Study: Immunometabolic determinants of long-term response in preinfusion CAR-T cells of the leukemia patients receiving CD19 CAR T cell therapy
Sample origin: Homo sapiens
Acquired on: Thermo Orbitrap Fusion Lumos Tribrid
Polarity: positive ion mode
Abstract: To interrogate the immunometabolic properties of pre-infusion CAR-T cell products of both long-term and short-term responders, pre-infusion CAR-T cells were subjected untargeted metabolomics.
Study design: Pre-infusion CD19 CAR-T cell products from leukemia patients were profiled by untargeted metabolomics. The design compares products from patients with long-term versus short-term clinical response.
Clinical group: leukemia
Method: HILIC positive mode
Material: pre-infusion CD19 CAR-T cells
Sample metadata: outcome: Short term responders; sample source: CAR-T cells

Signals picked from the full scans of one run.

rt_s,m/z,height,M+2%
57,189.1640,2.7e5,-
57,328.3211,2.4e5,-
57,179.1431,2.4e5,-
57,367.3350,2.2e5,-
57,221.1901,1.7e5,-
58,113.1072,9.2e5,-
58,266.2116,8.0e5,-
58,202.1084,5.4e5,-
58,112.0868,5.1e5,-
58,280.2272,4.2e5,-
58,353.2687,4.2e5,-
58,379.3053,3.9e5,-
58,126.1025,3.3e5,-
58,502.3734,3.2e5,-
58,272.2220,3.2e5,-
58,138.1026,2.7e5,-
58,301.2012,2.7e5,-
58,465.3785,2.2e5,-
58,382.3166,9.7e5,-
58,349.2738,5.2e5,-
58,258.2064,5.0e5,-
58,291.2683,3.4e5,-
58,413.3419,3.0e5,-
58,149.0822,2.8e5,-
58,165.1134,2.7e5,-
58,320.2582,2.6e5,-
58,201.0695,2.6e5,-
58,136.0868,2.3e5,-
58,79.0416,2.1e5,-
58,249.1852,2.0e5,-
59,431.3520,7.9e5,-
59,225.1962,7.5e5,-
59,540.4466,4.6e5,-
59,117.0698,4.1e5,-
59,103.8020,3.9e5,-
59,103.8041,2.8e5,-
59,181.1223,2.6e5,-
59,166.0862,2.5e5,-
59,103.0753,8.9e5,-
59,512.4157,8.2e5,-
59,351.2895,7.9e5,-
59,280.2635,7.7e5,-
59,80.0494,7.0e5,-
59,514.2797,6.3e5,-
59,263.1279,5.5e5,-
59,133.0647,5.4e5,-
59,103.0542,4.3e5,-
59,453.1671,4.3e5,-
59,362.2903,4.2e5,-
59,423.3317,4.1e5,-
59,364.2848,4.0e5,-
59,106.0651,3.9e5,-
59,342.3000,3.7e5,-
59,99.0440,3.5e5,-
59,365.2890,3.2e5,-
59,133.1011,3.1e5,-
59,115.0542,3.0e5,-
59,392.3132,2.8e5,-
59,197.1172,2.8e5,-
59,397.3098,2.7e5,-
59,132.0808,2.4e5,-
59,127.0750,1.8e5,-
60,101.0709,8.5e5,-
60,445.2329,8.2e5,-
60,140.0818,7.8e5,-
60,508.3841,7.7e5,-
60,369.2636,7.5e5,-
60,121.0647,7.0e5,-
60,241.1084,5.8e5,-
60,254.2114,5.7e5,-
60,590.4264,4.8e5,-
60,295.2268,4.7e5,-
60,381.3149,4.5e5,-
60,382.2953,4.3e5,-
60,584.4731,4.1e5,-
60,340.2846,4.1e5,-
60,215.1278,3.4e5,-
60,279.1227,3.2e5,-
60,211.1328,2.7e5,-
60,145.0972,2.6e5,-
60,111.0440,2.5e5,-
60,363.3038,2.2e5,-
60,336.2018,2.2e5,-
60,225.1121,1.9e5,-
60,207.1379,1.6e5,-
61,388.3422,9.2e5,-
61,339.2894,9.1e5,-
61,556.4414,8.9e5,-
61,542.4265,6.9e5,-
61,297.1334,6.9e5,-
61,361.2737,6.5e5,-
61,586.4520,6.5e5,-
61,200.1645,6.3e5,-
61,207.1590,6.3e5,-
61,400.3057,5.2e5,-
61,111.0804,4.9e5,-
61,600.4682,4.8e5,-
61,256.1906,4.7e5,-
61,183.1016,3.6e5,-
61,101.0597,3.2e5,-
61,238.1803,3.1e5,-
61,116.1069,3.0e5,-
61,109.0647,2.8e5,-
61,125.0597,2.7e5,-
61,431.2061,2.6e5,-
61,155.1067,2.4e5,-
61,125.0960,2.3e5,-
61,267.1954,2.1e5,-
61,346.2741,2.1e5,-
61,195.1015,1.9e5,-
61,112.0505,1.6e5,-
61,514.3950,8.1e5,-
61,422.3478,7.1e5,-
61,616.4626,6.9e5,-
61,371.2791,6.4e5,-
61,212.1645,5.9e5,-
61,660.4888,5.4e5,-
61,558.4213,4.8e5,-
61,402.3214,4.6e5,-
61,139.0752,4.0e5,-
61,450.3788,3.7e5,-
61,471.3403,3.6e5,-
61,290.1599,3.4e5,-
61,169.0859,3.0e5,-
62,798.5987,1.0e6,-
62,664.5276,9.3e5,-
62,84.2851,9.0e5,-
62,748.5288,8.8e5,-
62,89.8423,8.0e5,-
62,792.5527,8.0e5,-
62,84.5107,7.5e5,-
62,81.3945,7.4e5,-
62,87.1757,6.7e5,-
62,716.5582,6.6e5,-
62,770.6026,6.5e5,-
62,87.3997,5.9e5,-
62,720.5526,5.9e5,-
62,690.5431,5.5e5,-
62,778.5372,5.5e5,-
62,86.9535,5.5e5,-
62,712.5272,5.4e5,-
62,84.6205,5.2e5,-
62,326.3783,4.7e5,-
62,790.5731,4.6e5,-
62,90.0663,4.6e5,-
62,87.0632,4.5e5,-
62,622.4799,4.3e5,-
62,742.5738,4.1e5,-
62,84.2867,4.0e5,-
62,728.5221,4.0e5,-
62,89.8442,3.9e5,-
62,199.9992,3.8e5,-
62,89.9538,3.8e5,-
62,81.3960,3.8e5,-
62,745.5939,3.8e5,-
62,692.5219,3.5e5,-
62,87.1774,3.5e5,-
62,87.4014,3.3e5,-
62,84.3966,3.1e5,-
62,575.5031,3.0e5,-
62,90.0681,3.0e5,-
62,788.5442,3.0e5,-
62,716.5220,2.9e5,-
62,764.5573,2.8e5,-
62,87.2873,2.5e5,-
62,81.5061,2.3e5,-
62,625.5184,2.0e5,-
62,678.5070,1.1e6,-
62,196.0038,7.2e5,-
62,764.5215,7.0e5,-
62,740.5224,6.7e5,-
62,790.5376,5.7e5,-
62,752.5573,5.6e5,-
62,742.5372,5.0e5,-
62,98.9841,3.5e5,-
62,84.6222,3.1e5,-
62,692.5565,2.9e5,-
62,690.5055,1.9e5,-
63,676.4545,6.2e5,-
63,690.4696,4.6e5,-
64,678.4708,9.4e5,-
64,368.3520,7.3e5,-
64,342.3365,4.5e5,-
64,664.4550,3.9e5,-
64,290.2689,3.0e5,-
64,648.4226,2.6e5,-
64,636.4230,1.0e6,-
64,100.1119,3.9e5,-
64,258.2791,2.5e5,-
65,729.5898,4.7e5,-
65,620.3919,3.1e5,-
65,189.1232,2.6e5,-
65,622.4074,6.7e5,-
65,184.2059,4.6e5,-
65,146.1539,3.2e5,-
65,236.1758,1.8e5,-
66,147.1128,6.8e5,-
66,330.3367,5.5e5,-
66,608.3902,4.0e5,-
66,470.2589,3.5e5,-
66,182.1653,3.4e5,-
66,201.0696,3.3e5,-
66,445.2322,3.0e5,-
66,101.1072,2.9e5,-
66,165.1385,2.6e5,-
66,396.3258,2.4e5,-
66,167.1065,1.5e5,-
67,200.2009,7.3e5,-
67,594.3766,6.8e5,-
67,488.3005,6.2e5,-
67,689.5589,5.7e5,-
67,230.2480,4.2e5,-
67,358.3678,4.1e5,-
67,428.3732,4.0e5,-
67,78.1746,3.1e5,-
67,219.1127,2.8e5,-
67,564.3593,1.7e5,-
67,200.2373,9.6e5,-
67,358.2276,4.0e5,-
67,143.1178,3.1e5,-
67,426.3576,2.8e5,-
67,146.1175,2.1e5,-
68,209.0129,6.0e5,-
68,131.1178,5.5e5,-
68,75.0633,4.6e5,-
68,663.4536,3.7e5,-
68,610.1844,3.4e5,-
68,275.2774,3.3e5,-
68,268.1040,3.1e5,-
68,129.0658,2.7e5,-
68,196.1446,2.5e5,-
68,397.9630,2.4e5,-
68,694.4658,2.4e5,-
68,180.1020,2.4e5,-
68,78.1759,2.0e5,-
68,87.0440,1.6e5,-
68,392.2467,1.6e5,-
68,580.3610,6.3e5,-
68,178.9863,3.3e5,-
68,373.2466,2.8e5,-
68,226.1077,2.7e5,-
68,520.3330,2.3e5,-
68,526.3612,2.2e5,-
68,435.1792,2.0e5,-
69,400.3423,9.9e5,-
69,364.1423,6.7e5,-
69,181.0261,5.8e5,-
69,432.2803,5.2e5,-
69,508.3761,3.4e5,-
69,200.0612,2.9e5,-
69,198.0525,2.3e5,-
69,358.2434,2.3e5,-
69,239.0789,1.9e5,-
69,183.1016,1.7e5,-
70,131.1622,8.9e5,-
70,536.1654,6.2e5,33
70,388.2542,4.7e5,-
70,209.1383,4.3e5,-
70,494.3605,2.8e5,-
70,277.1911,2.6e5,-
70,302.3055,2.5e5,-
70,152.1070,2.2e5,-
70,290.1055,2.1e5,-
70,384.7719,2.1e5,-
70,327.2016,1.7e5,-
70,173.1284,1.7e5,-
70,246.2429,1.5e5,-
70,476.3064,4.1e5,-
70,137.0650,2.3e5,-
70,195.1379,2.1e5,-
70,196.0969,1.6e5,-
70,294.1005,1.2e5,-
71,239.1491,6.1e5,-
71,156.1131,6.0e5,-
71,666.4339,4.3e5,-
71,300.2018,4.0e5,-
71,544.3401,3.4e5,-
71,480.3450,2.9e5,-
71,172.1331,2.8e5,-
71,283.1751,2.7e5,-
71,187.1078,2.6e5,-
71,190.1441,2.4e5,-
71,415.1534,2.2e5,-
71,182.0812,2.2e5,-
71,193.0065,2.1e5,-
71,117.0658,2.0e5,-
71,113.0596,1.8e5,-
71,201.1234,1.8e5,-
71,128.0706,1.8e5,-
71,550.3864,1.6e5,-
71,546.3542,1.4e5,-
71,148.1122,1.4e5,-
71,180.9817,1.4e5,-
71,156.1019,1.2e5,-
71,151.9752,1.2e5,-
71,196.1261,1.1e5,-
71,88.0756,1.0e6,-
71,118.0862,9.3e5,-
71,139.1229,8.6e5,-
71,178.2862,7.7e5,-
71,522.3556,7.4e5,-
71,346.1316,6.1e5,-
71,176.0931,4.8e5,-
71,218.2114,4.7e5,-
71,228.0197,4.3e5,-
71,344.2278,3.9e5,-
71,197.1283,3.4e5,-
71,466.3288,3.1e5,-
71,224.1758,2.8e5,-
71,371.3268,2.8e5,-
71,208.9986,2.3e5,-
71,153.1387,2.2e5,-
71,154.0443,2.2e5,-
71,300.2898,1.9e5,-
71,134.0964,1.8e5,-
71,115.0946,1.6e5,-
71,248.0957,1.6e5,-
71,75.0934,1.5e5,-
72,152.0473,5.4e5,-
72,496.3398,4.7e5,-
72,177.1386,3.1e5,-
72,282.2792,2.5e5,-
72,170.1287,2.4e5,-
72,83.0491,2.2e5,-
72,153.0910,2.0e5,-
72,258.2064,1.8e5,-
72,163.1228,1.5e5,-
72,216.1342,1.4e5,-
72,217.1046,1.3e5,-
73,257.1275,1.6e5,-
73,200.1281,1.3e5,-
73,140.0818,6.5e5,-
73,126.1025,3.8e5,-
73,312.1556,3.0e5,-
73,154.0975,2.7e5,-
73,141.0658,2.4e5,-
73,104.0706,2.3e5,-
73,139.0865,2.0e5,-
73,72.0443,1.6e5,-
73,182.1541,1.6e5,-
73,173.0920,1.5e5,-
73,142.0862,1.3e5,-
73,288.1807,1.1e5,-
73,188.1030,1.0e5,-
73,156.0767,1.0e5,-
73,151.1230,1.0e5,-
73,80.1309,9.4e4,-
74,101.0709,1.1e6,-
74,247.0939,5.0e5,-
74,130.0862,4.3e5,-
74,86.0838,3.6e5,-
74,96.0443,2.7e5,-
74,181.1336,1.6e5,-
74,353.3245,1.6e5,-
74,340.2845,1.4e5,-
74,189.0964,1.3e5,-
74,185.0922,9.9e4,-
74,153.1022,8.9e4,-
74,116.0705,3.4e5,-
74,112.0505,3.2e5,-
74,123.0916,3.0e5,-
74,156.1383,2.5e5,-
74,142.1226,2.1e5,-
74,224.1282,1.8e5,-
74,365.1451,1.3e5,-
74,172.0968,1.3e5,-
74,140.1069,1.3e5,-
74,121.0842,1.1e5,-
74,316.1756,1.1e5,-
74,334.1862,1.1e5,-
74,137.0457,9.5e4,-
74,126.0549,8.9e4,-
75,79.0211,9.5e5,-
75,94.0651,1.8e5,-
75,72.0807,1.2e5,-
75,272.1494,1.4e5,-
76,113.1072,9.8e5,-
76,150.0914,1.9e5,-
77,136.0756,1.2e5,-
77,327.0084,1.2e5,-
77,84.0637,1.1e5,-
77,195.1017,9.3e4,-
77,107.0855,1.6e5,-
77,204.1382,1.2e5,-
78,163.0978,6.9e5,-
78,80.0494,6.5e5,-
78,122.0713,5.4e5,-
78,102.0913,4.1e5,-
78,196.1332,2.7e5,-
78,102.0549,1.6e5,-
78,122.0986,1.6e5,-
78,107.0603,1.3e5,-
78,169.1699,1.3e5,-
78,171.0764,1.0e5,-
78,216.1237,9.9e4,-
78,177.1275,9.6e4,-
78,329.0052,9.3e4,-
79,128.1069,2.2e5,-
79,154.1226,1.8e5,-
79,141.0910,1.4e5,-
